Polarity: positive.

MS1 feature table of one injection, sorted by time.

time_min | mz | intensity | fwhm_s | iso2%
15.47 | 109.515 | 7.1e0 | 5 | -
15.49 | 106.905 | 1.8e1 | 13 | -
15.49 | 394.358 | 8.1e0 | 9 | -
15.53 | 102.127 | 1.8e1 | 40 | -
15.53 | 274.893 | 1.2e1 | 8 | -
15.53 | 146.986 | 1.2e1 | 6 | -
15.53 | 285.903 | 8.1e0 | 9 | -
15.54 | 142.991 | 2.1e1 | 16 | -
15.56 | 172.988 | 1.7e1 | 13 | -
15.56 | 247.877 | 1.5e1 | 9 | -
15.56 | 498.381 | 8.3e0 | 9 | -
15.56 | 101.294 | 6.1e0 | 8 | -
15.56 | 240.884 | 6.1e0 | 8 | -
15.58 | 484.389 | 2.3e1 | 14 | -
15.58 | 112.963 | 1.4e1 | 9 | -
15.58 | 304.896 | 1.1e1 | 7 | -
15.58 | 282.219 | 9.1e0 | 8 | -
15.59 | 103.959 | 2.4e1 | 55 | -
15.59 | 124.086 | 4.1e0 | 5 | -
15.61 | 928.230 | 1.7e1 | 7 | -
15.61 | 153.127 | 1.3e1 | 22 | -
15.61 | 183.959 | 1.2e1 | 11 | -
15.61 | 142.100 | 1.1e1 | 16 | -
15.61 | 158.990 | 9.3e0 | 11 | -
15.61 | 112.972 | 7.3e0 | 10 | -
15.61 | 759.219 | 7.1e0 | 7 | -
15.63 | 106.909 | 1.5e1 | 21 | -
15.64 | 427.379 | 1.8e1 | 7 | -
15.64 | 171.152 | 1.4e1 | 11 | -
15.64 | 556.435 | 9.1e0 | 14 | -
15.64 | 185.983 | 8.1e0 | 13 | -
15.64 | 100.462 | 8.1e0 | 9 | -
15.66 | 158.982 | 1.4e1 | 9 | -
15.66 | 659.512 | 1.3e1 | 7 | -
15.66 | 394.344 | 9.1e0 | 8 | -
15.68 | 928.255 | 1.3e1 | 11 | -
15.68 | 538.157 | 1.1e1 | 6 | -
15.68 | 663.452 | 8.1e0 | 15 | -
15.68 | 746.552 | 8.1e0 | 8 | -
15.68 | 662.614 | 6.1e0 | 10 | -
15.68 | 109.512 | 4.1e0 | 8 | -
15.70 | 146.980 | 2.1e1 | 3 | -
15.70 | 380.332 | 1.5e1 | 10 | -
15.70 | 527.428 | 1.2e1 | 9 | -
15.70 | 124.090 | 7.1e0 | 11 | -
15.70 | 628.495 | 5.1e0 | 6 | -
15.71 | 302.891 | 1.3e1 | 15 | -
15.73 | 658.509 | 2.4e1 | 10 | -
15.73 | 136.019 | 1.4e1 | 7 | -
15.73 | 333.294 | 6.8e0 | 10 | -
15.75 | 798.537 | 2.1e1 | 4 | -
15.75 | 228.198 | 1.5e1 | 8 | -
15.75 | 111.519 | 1.4e1 | 13 | -
15.75 | 297.083 | 1.2e1 | 16 | -
15.75 | 622.282 | 8.1e0 | 9 | -
15.75 | 575.398 | 7.1e0 | 7 | -
15.76 | 656.275 | 7.1e0 | 10 | -
15.76 | 113.104 | 6.1e0 | 21 | -
15.78 | 171.148 | 2.1e1 | 53 | -
15.78 | 205.083 | 7.1e0 | 11 | -
15.78 | 616.477 | 6.1e0 | 12 | -
15.78 | 124.964 | 5.1e0 | 10 | -
15.80 | 236.168 | 1.5e1 | 14 | -
15.80 | 282.218 | 1.1e1 | 7 | -
15.80 | 345.804 | 7.1e0 | 7 | -
15.81 | 659.510 | 1.0e1 | 6 | -
15.81 | 281.248 | 1.0e1 | 8 | -
15.83 | 615.483 | 1.6e1 | 14 | -
15.83 | 537.171 | 1.1e1 | 8 | -
15.83 | 199.180 | 9.1e0 | 15 | -
15.83 | 454.382 | 8.9e0 | 7 | -
15.85 | 141.958 | 2.1e1 | 10 | -
15.85 | 335.276 | 1.4e1 | 15 | -
15.85 | 119.956 | 1.0e1 | 14 | -
15.85 | 519.146 | 7.1e0 | 9 | -
15.85 | 398.219 | 6.7e0 | 4 | -
15.85 | 415.303 | 4.1e0 | 11 | -
15.87 | 139.990 | 2.5e1 | 8 | -
15.87 | 658.497 | 1.7e1 | 10 | -
15.87 | 405.922 | 1.6e1 | 8 | -
15.87 | 272.281 | 1.1e1 | 9 | -
15.87 | 377.333 | 7.1e0 | 7 | -
15.88 | 715.183 | 2.3e1 | 11 | -
15.88 | 256.264 | 1.8e1 | 10 | -
15.88 | 396.329 | 1.0e1 | 14 | -
15.90 | 482.399 | 2.4e1 | 17 | -
15.90 | 282.274 | 2.4e1 | 9 | -
15.90 | 244.882 | 1.9e1 | 7 | -
15.90 | 156.989 | 7.1e0 | 6 | -
15.92 | 410.923 | 1.7e1 | 7 | -
15.92 | 241.880 | 1.5e1 | 10 | -
15.92 | 537.161 | 1.2e1 | 26 | -
15.92 | 100.957 | 1.1e1 | 11 | -
15.92 | 832.230 | 6.1e0 | 7 | -
15.92 | 347.319 | 5.1e0 | 5 | -
15.93 | 352.310 | 1.9e1 | 17 | -
15.93 | 105.954 | 1.4e1 | 18 | -
15.93 | 512.404 | 1.4e1 | 7 | -
15.93 | 124.087 | 8.1e0 | 33 | -
15.93 | 100.362 | 3.0e0 | 9 | -
15.95 | 452.383 | 1.1e1 | 8 | -
15.95 | 542.416 | 9.1e0 | 8 | -
15.95 | 103.090 | 9.1e0 | 12 | -
15.95 | 297.080 | 9.1e0 | 8 | -
15.95 | 279.157 | 6.1e0 | 8 | -
15.97 | 610.177 | 1.0e1 | 7 | -
15.97 | 686.197 | 1.0e1 | 7 | -
15.98 | 536.167 | 1.8e1 | 11 | -
15.98 | 715.203 | 1.2e1 | 8 | -
15.98 | 396.329 | 1.0e1 | 14 | -
15.98 | 171.100 | 7.1e0 | 12 | -
16.00 | 113.967 | 1.4e1 | 7 | -
16.00 | 270.269 | 1.3e1 | 6 | -
16.00 | 527.425 | 1.2e1 | 7 | -
16.00 | 146.984 | 8.1e0 | 7 | -
16.00 | 519.134 | 5.1e0 | 15 | -
16.02 | 116.106 | 3.0e0 | 9 | -
16.04 | 623.288 | 2.5e1 | 6 | -
16.04 | 139.989 | 2.1e1 | 23 | -
16.04 | 350.243 | 8.2e0 | 10 | -
16.04 | 120.062 | 5.1e0 | 8 | -
16.04 | 572.416 | 5.1e0 | 12 | -
16.04 | 415.740 | 5.1e0 | 11 | -
16.04 | 175.090 | 3.0e0 | 7 | -
16.05 | 438.370 | 1.5e1 | 5 | -
16.05 | 622.273 | 1.4e1 | 5 | -
16.05 | 246.881 | 8.1e0 | 7 | -
16.07 | 199.178 | 1.3e1 | 19 | -
16.09 | 610.188 | 9.1e0 | 15 | -
16.09 | 716.183 | 7.6e0 | 6 | -
16.09 | 120.053 | 5.1e0 | 7 | -
16.09 | 114.960 | 5.1e0 | 17 | -
16.09 | 333.294 | 5.1e0 | 12 | -
16.12 | 102.127 | 2.0e1 | 8 | -
16.12 | 108.907 | 1.9e1 | 38 | -
16.12 | 453.779 | 1.6e1 | 7 | -
16.12 | 483.414 | 1.2e1 | 12 | -
16.12 | 186.977 | 1.0e1 | 12 | -
16.12 | 270.272 | 8.1e0 | 8 | -
16.12 | 519.134 | 5.1e0 | 15 | -
16.14 | 396.332 | 1.4e1 | 9 | -
16.14 | 285.291 | 8.5e0 | 4 | -
16.15 | 408.920 | 1.2e1 | 7 | -
16.15 | 282.216 | 1.1e1 | 7 | -
16.15 | 392.274 | 1.0e1 | 9 | -
16.15 | 186.983 | 9.1e0 | 8 | -
16.15 | 702.534 | 8.1e0 | 6 | -
16.15 | 100.079 | 5.1e0 | 8 | -
16.15 | 174.127 | 3.3e0 | 7 | -
16.17 | 136.023 | 1.4e1 | 36 | -
16.17 | 401.284 | 8.1e0 | 6 | -
16.19 | 117.069 | 9.1e0 | 9 | -
16.21 | 113.966 | 1.0e1 | 5 | -
16.21 | 236.164 | 9.1e0 | 13 | -
16.21 | 187.126 | 9.1e0 | 8 | -
16.22 | 244.886 | 1.3e1 | 8 | -
16.22 | 172.151 | 6.1e0 | 9 | -
16.24 | 319.294 | 7.1e0 | 8 | -
16.24 | 219.171 | 6.1e0 | 8 | -
16.24 | 112.112 | 4.1e0 | 6 | -
16.24 | 616.484 | 3.0e0 | 6 | -
16.27 | 184.986 | 2.2e1 | 7 | -
16.29 | 146.982 | 1.6e1 | 6 | -
16.29 | 284.916 | 1.1e1 | 11 | -
16.29 | 424.353 | 6.1e0 | 9 | -
16.31 | 102.128 | 1.8e1 | 11 | -
16.31 | 100.928 | 4.1e0 | 7 | -
16.31 | 332.109 | 2.0e0 | 9 | -
16.32 | 396.339 | 1.3e1 | 11 | -
16.36 | 102.072 | 1.6e1 | 10 | -
16.36 | 136.018 | 1.3e1 | 24 | -
16.36 | 188.953 | 9.9e0 | 10 | -
16.36 | 141.958 | 8.1e0 | 16 | -
16.36 | 669.272 | 7.1e0 | 6 | -
16.36 | 572.434 | 6.1e0 | 7 | -
16.36 | 151.097 | 6.1e0 | 13 | -
16.36 | 455.377 | 5.1e0 | 8 | -
16.36 | 399.317 | 3.0e0 | 10 | -
16.36 | 201.970 | 2.0e0 | 15 | -
16.38 | 654.263 | 2.3e1 | 7 | -
16.38 | 672.270 | 1.2e1 | 4 | -
16.38 | 100.014 | 1.2e1 | 12 | -
16.38 | 101.713 | 3.0e0 | 10 | -
16.39 | 117.960 | 9.1e0 | 8 | -
16.39 | 101.010 | 8.6e0 | 15 | -
16.39 | 343.806 | 4.1e0 | 10 | -
16.41 | 111.519 | 1.0e1 | 6 | -
16.41 | 441.359 | 7.1e0 | 10 | -
16.43 | 182.188 | 5.8e0 | 12 | -
16.43 | 174.131 | 4.1e0 | 7 | -
16.43 | 100.557 | 2.0e0 | 8 | -
16.44 | 182.963 | 1.5e1 | 11 | -
16.44 | 184.984 | 1.4e1 | 9 | -
16.44 | 526.414 | 1.1e1 | 9 | -
16.44 | 236.169 | 8.1e0 | 13 | -
16.44 | 408.935 | 5.1e0 | 8 | -
16.44 | 538.160 | 4.1e0 | 8 | -
16.44 | 451.791 | 3.0e0 | 4 | -
16.46 | 103.084 | 1.7e1 | 8 | -
16.48 | 112.015 | 2.1e1 | 5 | -
